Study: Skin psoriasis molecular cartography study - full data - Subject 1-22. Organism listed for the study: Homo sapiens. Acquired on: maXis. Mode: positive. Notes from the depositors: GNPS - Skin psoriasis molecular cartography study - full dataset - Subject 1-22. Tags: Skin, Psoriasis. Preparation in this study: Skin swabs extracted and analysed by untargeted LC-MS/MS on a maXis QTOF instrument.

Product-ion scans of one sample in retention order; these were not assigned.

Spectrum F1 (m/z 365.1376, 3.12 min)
- (124.119 36)
- (133.086 36)
- (155.084 37)
- (156.098 30)
- (195.101 34)
- (196.127 12)
- (199.889 20)
- (215.026 34)
- (269.109 40)
- (303.028 24)
- (304.965 16)
- (308.974 33)
- (309.985 23)
- (326.855 10)
- (336.183 22)
- (336.880 21)
- (349.378 19)
- (365.141 100)

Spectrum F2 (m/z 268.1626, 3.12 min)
- (95.089 46)
- (123.138 100)
- (168.109 85)
- (182.991 71)
- (209.134 45)
- (214.041 71)
- (233.030 81)
- (248.087 35)
- (249.150 69)
- (250.152 68)
- (251.118 65)
- (251.166 78)
- (251.206 45)
- (268.161 58)

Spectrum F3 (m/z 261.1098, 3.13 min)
- (98.986 10)
- (124.117 12)
- (133.018 11)
- (149.134 13)
- (167.036 12)
- (170.053 18)
- (181.091 11)
- (189.089 14)
- (191.024 12)
- (195.985 14)
- (205.000 11)
- (207.135 14)
- (227.171 13)
- (237.056 14)
- (239.059 14)
- (243.121 11)
- (243.152 13)
- (261.112 100)

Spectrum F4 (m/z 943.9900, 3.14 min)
- (207.089 45)
- (266.140 34)
- (299.119 32)
- (317.032 38)
- (347.085 33)
- (401.916 38)
- (404.867 29)
- (517.981 27)
- (587.599 28)
- (636.717 28)
- (644.971 35)
- (687.004 24)
- (689.278 38)
- (692.805 36)
- (696.987 45)
- (874.907 27)
- (914.280 29)
- (943.989 100)

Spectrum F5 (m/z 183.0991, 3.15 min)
- (97.988 44)
- (113.968 65)
- (123.041 40)
- (123.114 38)
- (125.018 47)
- (128.941 44)
- (131.969 36)
- (139.111 50)
- (141.957 37)
- (152.069 38)
- (155.052 36)
- (156.138 43)
- (158.980 40)
- (159.966 73)
- (162.046 52)
- (165.015 41)
- (165.091 38)
- (183.099 100)

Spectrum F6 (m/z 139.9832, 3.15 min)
- (80.953 32)
- (82.029 48)
- (84.958 38)
- (98.958 44)
- (100.035 38)
- (116.972 21)
- (118.045 41)
- (119.028 38)
- (120.948 16)
- (120.994 22)
- (121.029 34)
- (121.972 21)
- (139.982 100)

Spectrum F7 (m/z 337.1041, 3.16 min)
- (170.053 23)
- (178.116 35)
- (202.107 26)
- (247.083 29)
- (272.840 35)
- (277.172 19)
- (286.059 23)
- (298.202 31)
- (299.075 28)
- (304.986 34)
- (308.922 23)
- (319.191 31)
- (322.878 31)
- (323.074 26)
- (335.181 16)
- (337.107 100)

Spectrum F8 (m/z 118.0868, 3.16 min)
- (116.963 19)
- (117.247 15)
- (118.086 100)
- (118.112 18)

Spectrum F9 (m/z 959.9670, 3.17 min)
- (223.105 32)
- (235.080 34)
- (365.782 36)
- (396.740 27)
- (440.800 26)
- (485.329 44)
- (538.874 29)
- (603.747 30)
- (674.065 25)
- (675.924 43)
- (689.079 34)
- (715.324 26)
- (721.019 30)
- (751.015 26)
- (820.745 41)
- (858.678 37)
- (957.974 28)
- (959.960 100)

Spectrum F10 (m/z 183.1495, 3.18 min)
- (113.960 15)
- (125.994 14)
- (131.972 13)
- (138.098 15)
- (139.109 13)
- (140.058 18)
- (141.958 26)
- (143.071 12)
- (148.084 11)
- (155.875 14)
- (156.138 100)
- (157.140 37)
- (161.967 13)
- (165.088 16)
- (167.021 15)
- (167.051 15)
- (177.978 29)
- (183.147 78)

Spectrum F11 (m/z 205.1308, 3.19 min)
- (99.958 18)
- (178.134 21)
- (195.045 14)
- (202.102 14)
- (205.133 100)

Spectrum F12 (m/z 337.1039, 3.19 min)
- (119.082 29)
- (127.154 36)
- (168.117 22)
- (205.131 40)
- (221.996 26)
- (235.971 28)
- (248.934 27)
- (277.106 34)
- (277.208 20)
- (294.926 35)
- (299.044 5)
- (311.113 13)
- (334.323 3)
- (335.061 51)
- (335.174 16)
- (335.236 28)
- (337.108 100)

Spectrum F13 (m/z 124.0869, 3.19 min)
- (91.024 65)
- (100.030 61)
- (107.072 17)
- (107.087 38)
- (109.050 38)
- (124.089 100)

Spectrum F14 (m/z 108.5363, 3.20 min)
- (87.004 42)
- (87.327 14)
- (90.942 30)
- (97.514 31)
- (97.813 24)
- (98.513 100)
- (102.441 30)

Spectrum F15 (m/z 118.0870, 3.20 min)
- (117.924 15)
- (118.086 100)

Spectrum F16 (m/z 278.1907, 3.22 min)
- (105.035 42)
- (117.092 43)
- (167.062 20)
- (175.939 34)
- (189.130 58)
- (191.109 19)
- (194.047 34)
- (194.990 32)
- (197.010 10)
- (201.136 28)
- (221.768 25)
- (231.996 28)
- (234.133 31)
- (243.159 38)
- (278.191 100)

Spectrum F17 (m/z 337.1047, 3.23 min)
- (147.007 31)
- (156.136 42)
- (160.989 38)
- (179.000 33)
- (183.063 44)
- (206.132 41)
- (214.126 27)
- (217.074 29)
- (235.046 44)
- (241.107 45)
- (247.089 36)
- (254.066 36)
- (278.889 29)
- (281.137 32)
- (294.926 29)
- (303.187 38)
- (308.066 45)
- (337.107 100)

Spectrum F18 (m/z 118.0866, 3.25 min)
- (100.037 7)
- (118.086 100)

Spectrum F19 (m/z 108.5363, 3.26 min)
- (86.888 33)
- (87.003 61)
- (98.511 100)
- (99.549 12)
- (106.520 23)

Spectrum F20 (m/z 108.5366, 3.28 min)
- (87.004 100)
- (88.011 12)
- (88.569 23)
- (89.507 33)
- (95.012 37)
- (98.512 34)

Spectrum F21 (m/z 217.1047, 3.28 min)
- (90.976 31)
- (101.028 39)
- (135.117 34)
- (151.929 36)
- (155.131 26)
- (158.092 43)
- (162.043 16)
- (173.076 29)
- (183.101 35)
- (194.044 36)
- (194.191 14)
- (194.940 23)
- (217.105 100)

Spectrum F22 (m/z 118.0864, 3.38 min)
- (117.105 15)
- (117.784 11)
- (118.087 100)

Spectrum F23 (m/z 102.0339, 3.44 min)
- (79.015 33)
- (88.024 73)
- (97.029 100)
- (100.037 51)

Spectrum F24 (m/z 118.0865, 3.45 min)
- (99.946 17)
- (118.087 100)

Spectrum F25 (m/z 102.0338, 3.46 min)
- (79.017 30)
- (84.958 47)
- (88.023 50)
- (97.031 100)
- (100.033 32)

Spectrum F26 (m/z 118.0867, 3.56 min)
- (105.519 19)
- (118.087 100)

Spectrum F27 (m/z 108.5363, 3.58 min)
- (90.944 60)
- (96.012 100)
- (98.025 15)

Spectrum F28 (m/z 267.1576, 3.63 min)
- (110.076 53)
- (131.080 47)
- (154.120 36)
- (168.878 56)
- (171.034 54)
- (177.016 47)
- (191.109 55)
- (195.059 17)
- (205.157 34)
- (228.996 32)
- (229.041 36)
- (249.149 29)
- (250.215 45)
- (250.954 25)
- (265.145 50)
- (267.154 100)

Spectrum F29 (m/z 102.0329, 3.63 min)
- (84.956 46)
- (88.025 82)
- (89.563 14)
- (90.525 46)
- (90.771 10)
- (97.029 100)
- (99.531 49)

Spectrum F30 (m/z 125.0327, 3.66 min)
- (90.019 60)
- (114.019 61)
- (125.034 100)

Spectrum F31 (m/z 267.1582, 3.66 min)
- (151.151 9)
- (156.989 24)
- (194.058 12)
- (217.897 25)
- (225.021 7)
- (226.886 11)
- (227.950 25)
- (231.122 19)
- (235.034 22)
- (239.133 23)
- (249.150 15)
- (250.155 15)
- (251.115 17)
- (251.184 19)
- (265.015 20)
- (267.156 100)

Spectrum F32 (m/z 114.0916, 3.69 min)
- (104.001 33)
- (114.093 100)

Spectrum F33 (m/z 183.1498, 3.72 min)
- (97.969 36)
- (123.089 22)
- (125.058 19)
- (140.037 28)
- (141.968 20)
- (143.962 18)
- (156.136 100)
- (157.140 36)
- (158.146 18)
- (158.980 20)
- (159.970 58)
- (160.843 18)
- (161.032 23)
- (164.989 20)
- (171.047 26)
- (173.071 25)
- (177.013 18)
- (183.151 56)

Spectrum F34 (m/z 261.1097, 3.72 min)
- (99.043 19)
- (123.080 25)
- (127.082 24)
- (133.102 18)
- (143.107 19)
- (167.064 14)
- (181.137 18)
- (190.988 21)
- (201.079 21)
- (207.132 15)
- (210.003 19)
- (219.099 20)
- (220.009 18)
- (220.957 20)
- (227.164 18)
- (242.074 14)
- (243.046 15)
- (261.110 100)

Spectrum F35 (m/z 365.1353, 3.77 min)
- (190.807 43)
- (195.017 38)
- (218.056 39)
- (219.049 47)
- (225.144 53)
- (232.902 41)
- (253.034 32)
- (261.828 48)
- (284.917 32)
- (297.900 38)
- (305.246 39)
- (308.080 38)
- (331.063 40)
- (339.208 51)
- (342.176 35)
- (355.239 50)
- (363.129 38)
- (365.134 100)

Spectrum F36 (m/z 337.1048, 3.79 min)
- (102.090 18)
- (124.042 14)
- (151.092 19)
- (176.974 13)
- (197.971 5)
- (198.146 9)
- (202.950 18)
- (204.255 11)
- (225.108 18)
- (243.031 4)
- (318.144 10)
- (318.240 16)
- (319.291 6)
- (335.179 20)
- (337.104 100)

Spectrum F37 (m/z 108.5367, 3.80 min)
- (77.999 90)
- (79.019 88)
- (87.006 30)
- (90.950 100)

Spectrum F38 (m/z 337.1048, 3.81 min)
- (99.043 27)
- (123.109 7)
- (155.101 24)
- (163.016 22)
- (178.062 27)
- (217.079 14)
- (232.199 23)
- (234.099 24)
- (235.263 19)
- (236.270 15)
- (239.019 19)
- (243.022 23)
- (261.043 16)
- (276.930 18)
- (292.180 25)
- (332.218 20)
- (337.106 100)

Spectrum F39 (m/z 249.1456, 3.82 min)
- (109.104 66)
- (133.968 85)
- (141.093 100)
- (176.937 77)
- (181.083 19)
- (202.017 73)
- (208.103 100)
- (211.883 10)
- (227.078 50)
- (231.161 77)

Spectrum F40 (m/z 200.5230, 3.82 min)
- (89.058 36)
- (95.095 32)
- (103.078 39)
- (109.064 37)
- (140.150 36)
- (141.937 21)
- (156.139 64)
- (171.123 27)
- (183.158 100)
- (184.141 20)

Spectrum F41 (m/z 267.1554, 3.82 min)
- (93.070 17)
- (99.041 15)
- (105.066 12)
- (109.098 10)
- (134.012 14)
- (145.824 10)
- (150.989 21)
- (191.100 14)
- (192.058 18)
- (225.111 18)
- (226.114 16)
- (232.217 12)
- (249.153 20)
- (250.158 14)
- (251.172 15)
- (251.235 13)
- (252.155 7)
- (267.156 100)

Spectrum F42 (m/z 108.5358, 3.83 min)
- (90.948 47)
- (97.514 100)
- (98.513 62)

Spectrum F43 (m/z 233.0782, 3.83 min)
- (89.009 15)
- (123.081 16)
- (165.002 5)
- (171.149 6)
- (173.079 10)
- (173.097 6)
- (183.033 11)
- (191.032 8)
- (197.077 10)
- (209.114 15)
- (215.133 11)
- (217.038 2)
- (217.106 11)
- (218.126 9)
- (233.079 100)

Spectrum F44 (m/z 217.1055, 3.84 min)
- (84.960 21)
- (125.096 38)
- (161.060 32)
- (173.995 42)
- (183.102 50)
- (194.951 30)
- (197.010 11)
- (199.103 27)
- (199.942 26)
- (200.077 33)
- (200.105 31)
- (213.021 27)
- (217.107 100)

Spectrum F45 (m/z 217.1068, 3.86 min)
- (82.944 51)
- (125.089 77)
- (152.076 54)
- (155.141 100)
- (158.057 64)
- (160.075 9)
- (181.124 99)
- (183.098 88)
- (199.089 75)
- (201.116 97)

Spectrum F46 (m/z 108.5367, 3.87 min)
- (98.512 100)

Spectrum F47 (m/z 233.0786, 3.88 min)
- (110.074 15)
- (143.071 12)
- (155.111 4)
- (165.051 12)
- (169.090 15)
- (170.061 11)
- (172.102 15)
- (190.785 12)
- (191.172 10)
- (192.943 13)
- (199.097 3)
- (203.880 13)
- (204.102 11)
- (210.029 20)
- (215.019 16)
- (215.130 14)
- (217.147 10)
- (233.080 100)

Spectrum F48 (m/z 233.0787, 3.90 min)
- (101.062 8)
- (142.096 8)
- (151.077 9)
- (165.050 10)
- (168.073 10)
- (169.061 8)
- (191.788 4)
- (192.248 4)
- (197.119 4)
- (202.036 13)
- (209.983 7)
- (210.040 8)
- (217.191 5)
- (228.960 6)
- (231.037 6)
- (233.077 100)

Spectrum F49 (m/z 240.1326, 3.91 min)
- (97.102 23)
- (105.036 32)
- (109.064 23)
- (117.090 25)
- (123.041 21)
- (135.094 34)
- (154.997 26)
- (163.075 100)
- (172.992 25)
- (197.116 18)
- (217.077 23)
- (218.996 14)
- (221.111 24)
- (221.208 21)

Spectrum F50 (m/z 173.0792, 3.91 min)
- (140.055 49)
- (148.976 33)
- (154.110 28)
- (155.106 28)
- (161.126 27)
- (163.031 29)
- (167.990 38)
- (173.077 100)

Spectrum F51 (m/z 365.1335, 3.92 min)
- (105.033 51)
- (127.132 42)
- (136.075 55)
- (140.986 42)
- (142.039 52)
- (151.097 78)
- (203.109 51)
- (212.949 53)
- (266.020 65)
- (274.016 57)
- (274.089 46)
- (279.164 48)
- (285.131 67)
- (296.686 100)
- (300.076 78)
- (322.171 37)
- (350.162 52)
- (363.163 43)

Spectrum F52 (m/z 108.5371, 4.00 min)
- (86.999 46)
- (98.513 100)
- (105.019 50)

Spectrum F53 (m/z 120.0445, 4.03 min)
- (84.958 100)
- (102.968 71)
- (113.962 46)

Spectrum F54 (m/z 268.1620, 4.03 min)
- (109.100 49)
- (111.117 59)
- (123.078 66)
- (135.075 70)
- (147.113 100)
- (155.072 64)
- (185.116 84)
- (201.133 56)
- (209.030 86)
- (213.126 63)
- (226.898 89)
- (251.244 60)
- (263.009 75)

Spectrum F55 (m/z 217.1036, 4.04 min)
- (95.085 19)
- (105.035 42)
- (109.104 35)
- (125.100 47)
- (155.074 55)
- (163.036 41)
- (169.988 38)
- (176.126 36)
- (183.114 54)
- (184.105 38)
- (195.014 53)
- (197.999 28)
- (199.132 43)
- (199.167 39)
- (201.111 31)
- (204.110 42)
- (213.901 42)
- (217.105 100)

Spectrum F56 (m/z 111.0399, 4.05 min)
- (88.025 100)
- (90.008 100)
- (99.014 98)
- (100.031 75)

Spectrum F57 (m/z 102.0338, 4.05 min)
- (84.958 44)
- (88.012 66)
- (88.026 100)
- (88.111 36)
- (89.863 12)
- (91.025 68)
- (97.027 69)
- (97.081 22)

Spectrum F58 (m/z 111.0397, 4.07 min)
- (78.099 100)
- (87.007 84)
- (87.927 51)
- (88.028 77)
- (91.118 12)
- (93.043 14)
- (96.053 27)
- (97.028 64)
- (99.016 73)

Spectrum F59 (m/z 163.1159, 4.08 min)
- (89.039 85)
- (102.989 100)
- (105.030 74)
- (125.985 57)
- (133.063 77)
- (138.037 77)
- (143.991 87)
- (145.085 64)
- (145.121 62)
- (149.061 91)
- (151.038 93)
- (163.112 74)

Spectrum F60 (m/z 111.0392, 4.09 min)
- (79.017 38)
- (87.002 40)
- (88.027 37)
- (96.006 8)
- (96.969 27)
- (97.028 47)
- (98.049 18)
- (98.939 12)
- (99.013 100)
- (99.053 18)
- (99.119 16)
- (99.940 11)
- (99.965 20)
- (99.999 47)
- (102.897 16)
- (109.040 57)
- (111.037 41)

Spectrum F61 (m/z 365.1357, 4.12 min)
- (128.084 71)
- (138.131 68)
- (143.097 63)
- (218.141 41)
- (236.016 54)
- (245.922 41)
- (264.032 21)
- (288.218 60)
- (325.200 49)
- (330.264 46)
- (335.148 47)
- (346.988 41)
- (359.158 24)
- (363.176 43)
- (365.134 100)

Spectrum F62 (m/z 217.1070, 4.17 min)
- (104.084 57)
- (121.101 50)
- (165.122 44)
- (183.017 39)
- (183.101 44)
- (189.015 40)
- (203.085 82)
- (217.105 100)

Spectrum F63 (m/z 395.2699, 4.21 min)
- (111.083 23)
- (118.088 100)
- (119.093 27)
- (125.031 15)
- (149.131 20)
- (189.047 23)
- (195.106 28)
- (215.031 12)
- (263.174 26)
- (275.209 15)
- (279.187 15)
- (296.019 18)
- (348.193 16)
- (353.062 33)
- (370.990 17)
- (377.331 12)
- (377.887 12)
- (395.272 14)

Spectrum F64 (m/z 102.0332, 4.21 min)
- (90.525 32)
- (97.025 38)
- (99.531 100)

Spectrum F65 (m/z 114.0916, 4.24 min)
- (96.076 11)
- (114.092 100)

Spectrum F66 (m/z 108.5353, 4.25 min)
- (77.997 64)
- (87.005 100)
- (89.009 83)
- (99.112 41)
- (105.013 64)

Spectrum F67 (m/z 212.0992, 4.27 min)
- (84.958 26)
- (95.046 22)
- (102.003 29)
- (105.035 22)
- (107.072 20)
- (125.987 24)
- (149.059 100)
- (150.065 26)
- (152.012 26)
- (153.134 26)
- (166.161 32)
- (172.974 19)
- (188.998 52)
- (189.047 28)
- (193.123 27)
- (193.156 15)
- (195.153 20)

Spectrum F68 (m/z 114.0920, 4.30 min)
- (79.053 21)
- (114.092 100)

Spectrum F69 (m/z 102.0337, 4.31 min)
- (79.019 65)
- (88.023 76)
- (89.022 67)
- (97.030 68)
- (100.033 100)

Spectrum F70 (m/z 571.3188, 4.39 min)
- (140.067 35)
- (163.074 33)
- (202.108 37)
- (216.137 34)
- (241.135 35)
- (288.083 34)
- (293.061 34)
- (299.246 60)
- (324.223 33)
- (331.189 34)
- (336.839 30)
- (371.212 56)
- (371.241 83)
- (437.018 29)
- (455.139 33)
- (513.281 30)
- (531.502 37)
- (571.324 100)

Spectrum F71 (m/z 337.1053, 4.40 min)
- (226.943 17)
- (229.158 31)
- (241.101 26)
- (276.949 27)
- (279.081 31)
- (292.748 27)
- (293.149 25)
- (311.186 28)
- (312.893 35)
- (312.995 25)
- (315.176 28)
- (319.271 13)
- (321.062 37)
- (331.156 3)
- (331.218 27)
- (334.322 28)
- (335.179 39)
- (337.110 100)

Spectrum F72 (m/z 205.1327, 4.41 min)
- (111.119 100)
- (114.091 65)
- (119.038 60)
- (138.133 50)
- (151.075 56)
- (161.002 86)
- (165.140 20)
- (183.147 45)
- (187.095 69)
- (187.114 69)
- (189.143 70)

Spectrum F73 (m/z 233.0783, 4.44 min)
- (83.047 12)
- (85.066 11)
- (111.043 8)
- (115.138 6)
- (121.097 7)
- (134.063 9)
- (173.076 8)
- (187.098 9)
- (214.955 9)
- (215.002 11)
- (215.985 11)
- (217.120 10)
- (219.844 10)
- (223.048 9)
- (223.209 9)
- (231.191 8)
- (233.077 100)

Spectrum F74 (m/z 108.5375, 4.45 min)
- (98.514 84)
- (99.529 100)
- (99.900 30)
